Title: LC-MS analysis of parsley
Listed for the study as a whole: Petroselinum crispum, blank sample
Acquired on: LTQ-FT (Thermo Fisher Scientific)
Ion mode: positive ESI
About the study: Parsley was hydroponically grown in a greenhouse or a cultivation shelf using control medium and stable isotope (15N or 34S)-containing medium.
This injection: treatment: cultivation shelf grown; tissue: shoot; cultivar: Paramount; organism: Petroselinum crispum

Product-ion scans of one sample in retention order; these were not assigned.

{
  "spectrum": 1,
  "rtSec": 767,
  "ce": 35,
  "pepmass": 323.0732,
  "Mz": [97.116,127.119,161.209,165.155,170.075,171.006,190.163,203.131,219.199,231.014,232.214,232.905,233.954,239.075,244.985,251.070,255.915,257.142,261.024,263.085,264.187,265.244,277.318,279.037,280.305,282.032,287.076,295.263,304.968,308.066],
  "ab": [5,2,7,3,13,8,27,4,8,73,5,6,5,7,14,19,5,3,10,15,13,9,15,8,3,25,4,15,100,3]
}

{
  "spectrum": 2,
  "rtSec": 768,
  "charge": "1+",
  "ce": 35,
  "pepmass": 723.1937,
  "Mz": [389.342,441.118,525.310,561.420],
  "ab": [10,100,8,13]
}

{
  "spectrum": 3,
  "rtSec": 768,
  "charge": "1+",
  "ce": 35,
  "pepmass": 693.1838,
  "Mz": [351.116,367.207,438.370,495.208,556.978,648.348,675.524],
  "ab": [16,26,9,15,100,27,7]
}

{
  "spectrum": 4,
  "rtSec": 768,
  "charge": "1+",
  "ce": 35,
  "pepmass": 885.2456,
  "Mz": [331.248,630.960,823.273,841.950,866.802],
  "ab": [21,100,65,15,39]
}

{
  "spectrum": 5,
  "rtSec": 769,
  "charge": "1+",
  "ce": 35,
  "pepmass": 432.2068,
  "Mz": [124.059,126.836,130.005,145.108,148.077,162.818,179.077,197.192,207.012,225.780,230.851,246.883,251.930,258.809,264.728,270.035,272.204,281.269,299.133,299.910,307.000,309.250,312.131,321.755,324.763,339.152,341.061,342.981,352.196,355.294,369.421,377.729,401.374,413.734,414.406,415.309],
  "ab": [48,10,15,16,93,13,2,17,6,5,11,6,63,9,9,100,19,12,3,6,12,12,7,3,67,3,19,65,7,18,14,13,14,24,11,4]
}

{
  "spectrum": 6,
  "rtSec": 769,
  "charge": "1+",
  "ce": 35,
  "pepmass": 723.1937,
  "Mz": [348.864,441.081],
  "ab": [23,100]
}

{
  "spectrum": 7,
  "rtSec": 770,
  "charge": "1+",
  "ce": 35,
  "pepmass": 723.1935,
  "Mz": [350.625,440.781],
  "ab": [80,100]
}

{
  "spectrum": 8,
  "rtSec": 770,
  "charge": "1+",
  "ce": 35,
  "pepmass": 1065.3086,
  "Mz": [919.656],
  "ab": [100]
}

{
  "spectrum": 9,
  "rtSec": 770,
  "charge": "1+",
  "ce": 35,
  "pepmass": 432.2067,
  "Mz": [124.010,127.086,129.012,148.063,177.116,212.249,229.167,237.087,242.942,250.174,252.307,254.746,269.961,276.898,287.961,289.035,306.714,324.794,332.942,343.978,387.367,413.904],
  "ab": [36,6,12,35,8,4,6,3,2,4,4,4,100,17,25,29,18,66,21,8,2,33]
}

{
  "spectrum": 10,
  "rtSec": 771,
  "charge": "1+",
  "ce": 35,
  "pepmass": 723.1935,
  "Mz": [544.358],
  "ab": [100]
}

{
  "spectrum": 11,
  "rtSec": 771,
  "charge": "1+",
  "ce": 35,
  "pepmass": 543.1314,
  "Mz": [363.065,381.220],
  "ab": [17,100]
}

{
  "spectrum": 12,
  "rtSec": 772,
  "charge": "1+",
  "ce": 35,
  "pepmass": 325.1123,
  "Mz": [96.973,127.033,144.973,162.928,216.999,223.071,247.035,252.965,258.165,258.999,268.154,269.223,271.096,288.777,307.012],
  "ab": [3,11,15,23,3,3,4,8,3,11,17,4,29,100,7]
}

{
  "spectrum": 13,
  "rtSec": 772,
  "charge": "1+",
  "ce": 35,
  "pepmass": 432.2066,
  "Mz": [126.914,133.095,244.176,252.061,255.118,259.193,268.178,269.995,285.118,288.186,289.070,307.883,324.862,331.998,342.941,373.246,378.920,386.196,411.689,414.334],
  "ab": [44,5,9,48,11,23,13,44,11,14,39,4,100,7,21,7,10,29,32,6]
}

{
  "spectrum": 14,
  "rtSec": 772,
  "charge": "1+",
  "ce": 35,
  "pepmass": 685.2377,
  "Mz": [377.410],
  "ab": [100]
}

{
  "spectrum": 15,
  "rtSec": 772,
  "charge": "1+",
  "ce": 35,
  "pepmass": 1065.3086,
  "Mz": [716.329,940.516,1047.744],
  "ab": [100,28,42]
}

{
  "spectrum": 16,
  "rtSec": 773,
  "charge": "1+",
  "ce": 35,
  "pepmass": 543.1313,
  "Mz": [363.164,381.107],
  "ab": [21,100]
}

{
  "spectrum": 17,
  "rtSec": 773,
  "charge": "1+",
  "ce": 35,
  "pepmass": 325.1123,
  "Mz": [96.985,126.967,144.947,162.894,199.036,216.847,223.177,247.009,252.956,259.030,268.197,269.201,271.002,288.100,288.842,307.038],
  "ab": [2,11,18,27,2,2,2,4,13,12,11,5,33,14,100,8]
}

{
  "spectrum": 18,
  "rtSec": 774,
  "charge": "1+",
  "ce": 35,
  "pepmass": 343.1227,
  "Mz": [109.010,128.144,131.049,144.890,156.042,175.081,228.884,268.883,288.857,290.296,297.266,313.217,325.153,327.163],
  "ab": [19,3,6,14,11,3,28,5,32,11,7,13,100,4]
}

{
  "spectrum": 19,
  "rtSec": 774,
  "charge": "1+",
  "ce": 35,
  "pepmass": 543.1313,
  "Mz": [363.115,381.126],
  "ab": [29,100]
}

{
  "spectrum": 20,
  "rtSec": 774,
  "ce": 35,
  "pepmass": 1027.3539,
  "Mz": [719.819],
  "ab": [100]
}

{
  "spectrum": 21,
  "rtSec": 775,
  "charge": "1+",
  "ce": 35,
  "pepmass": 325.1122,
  "Mz": [126.929,144.940,162.945,216.924,222.976,247.045,252.935,258.146,259.046,268.149,269.177,270.975,288.825,306.999],
  "ab": [9,15,25,2,4,5,10,5,10,9,5,27,100,7]
}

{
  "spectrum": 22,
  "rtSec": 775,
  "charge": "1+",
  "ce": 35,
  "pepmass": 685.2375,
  "Mz": [521.609,624.372],
  "ab": [100,62]
}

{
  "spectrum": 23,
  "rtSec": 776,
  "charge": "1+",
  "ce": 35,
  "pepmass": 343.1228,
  "Mz": [145.101,163.128,200.185,202.197,226.033,285.895,288.934,307.056,320.797,324.854,326.129],
  "ab": [4,14,2,5,3,6,20,2,5,100,9]
}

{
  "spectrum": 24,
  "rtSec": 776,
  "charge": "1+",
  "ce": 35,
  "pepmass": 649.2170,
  "Mz": [239.197,297.101,367.221,620.789],
  "ab": [71,55,33,100]
}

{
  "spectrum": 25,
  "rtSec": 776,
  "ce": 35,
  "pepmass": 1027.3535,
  "Mz": [702.162,714.648,757.667,787.845,835.825,953.006,954.965,991.636],
  "ab": [94,27,33,100,23,46,28,34]
}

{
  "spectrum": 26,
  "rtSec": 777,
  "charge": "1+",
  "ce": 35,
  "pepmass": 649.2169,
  "Mz": [289.745,348.408,383.733,486.359,545.688,552.310,591.536,603.571,606.913,630.518],
  "ab": [39,19,23,25,45,77,23,30,43,100]
}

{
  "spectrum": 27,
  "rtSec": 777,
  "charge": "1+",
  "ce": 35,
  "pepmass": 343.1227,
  "Mz": [108.890,180.077,184.110,222.979,240.171,253.183,272.699,277.052,283.189,288.873,289.967,299.187,306.913,314.391,324.887,325.885,328.160],
  "ab": [3,6,6,5,8,7,8,3,8,24,10,2,7,62,100,35,2]
}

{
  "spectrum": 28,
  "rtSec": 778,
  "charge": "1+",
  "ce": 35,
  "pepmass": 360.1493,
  "Mz": [127.002,144.854,163.019,179.973,198.055,258.859,276.879,288.342,289.088,306.316,307.018,324.036,324.839,342.766],
  "ab": [5,3,3,6,6,6,4,4,12,2,8,14,100,77]
}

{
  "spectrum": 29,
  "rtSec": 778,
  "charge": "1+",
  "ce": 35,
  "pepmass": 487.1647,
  "Mz": [145.020,163.085,207.137,216.916,253.023,258.967,271.071,289.332,307.324,325.062,334.053,431.308,442.438,450.911],
  "ab": [5,2,2,7,2,6,2,7,6,100,2,6,2,6]
}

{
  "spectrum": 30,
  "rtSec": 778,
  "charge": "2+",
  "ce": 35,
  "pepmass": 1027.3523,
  "Mz": [640.979,699.805,713.459,833.167,967.202,981.004,997.759,1010.494],
  "ab": [49,18,100,34,25,26,25,9]
}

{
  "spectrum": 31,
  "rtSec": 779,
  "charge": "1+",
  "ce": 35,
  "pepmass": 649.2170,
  "Mz": [184.227,295.118,340.377,487.274,550.998],
  "ab": [27,100,65,21,20]
}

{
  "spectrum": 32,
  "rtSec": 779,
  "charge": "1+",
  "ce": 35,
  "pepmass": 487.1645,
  "Mz": [144.911,162.888,234.037,235.256,252.823,271.065,288.970,307.075,324.887,375.245,411.334,431.339,450.858],
  "ab": [4,6,2,4,5,14,44,7,100,4,3,13,3]
}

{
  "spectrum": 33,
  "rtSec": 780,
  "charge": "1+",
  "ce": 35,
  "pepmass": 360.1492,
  "Mz": [127.046,145.020,162.918,180.078,197.975,258.887,276.791,288.896,306.825,324.232,324.875,341.329,342.282,342.915],
  "ab": [4,4,5,6,5,4,6,21,15,14,100,3,16,62]
}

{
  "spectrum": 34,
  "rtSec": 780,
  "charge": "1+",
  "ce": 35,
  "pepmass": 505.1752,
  "Mz": [183.091,240.241,253.040,370.162,420.476,473.686,476.433,487.190],
  "ab": [60,44,26,28,34,90,18,100]
}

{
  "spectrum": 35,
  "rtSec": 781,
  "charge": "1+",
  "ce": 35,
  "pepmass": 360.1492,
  "Mz": [127.036,145.019,162.860,179.988,198.014,258.954,289.083,306.744,324.278,324.888,342.198,342.937],
  "ab": [4,3,5,8,7,4,13,16,26,100,9,72]
}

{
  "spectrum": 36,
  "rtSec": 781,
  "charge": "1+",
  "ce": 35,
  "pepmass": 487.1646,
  "Mz": [162.994,223.099,253.179,271.051,288.932,306.717,324.971],
  "ab": [6,3,2,7,20,10,100]
}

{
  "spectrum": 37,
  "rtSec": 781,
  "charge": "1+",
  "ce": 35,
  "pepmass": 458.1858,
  "Mz": [229.062,295.384,296.257,367.555,376.562,393.497],
  "ab": [26,25,24,24,20,100]
}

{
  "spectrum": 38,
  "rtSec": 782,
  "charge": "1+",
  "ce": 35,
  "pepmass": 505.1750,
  "Mz": [252.194,268.299,303.182,325.226,350.263],
  "ab": [79,54,100,82,100]
}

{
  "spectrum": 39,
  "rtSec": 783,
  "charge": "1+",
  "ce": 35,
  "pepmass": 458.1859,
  "Mz": [134.051,242.158,259.139,277.172,278.004,287.933,295.701,296.354,355.186,369.275,440.257,441.261],
  "ab": [100,27,6,5,25,26,74,12,17,16,15,19]
}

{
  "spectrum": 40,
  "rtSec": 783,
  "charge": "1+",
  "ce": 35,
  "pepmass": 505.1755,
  "Mz": [179.064,197.078,241.295,267.904,271.082,280.906,282.108,296.286,308.710,325.077,335.155,342.118,357.408,433.287,458.546,459.499,461.280],
  "ab": [32,56,40,42,52,100,30,43,53,60,30,18,85,34,92,34,25]
}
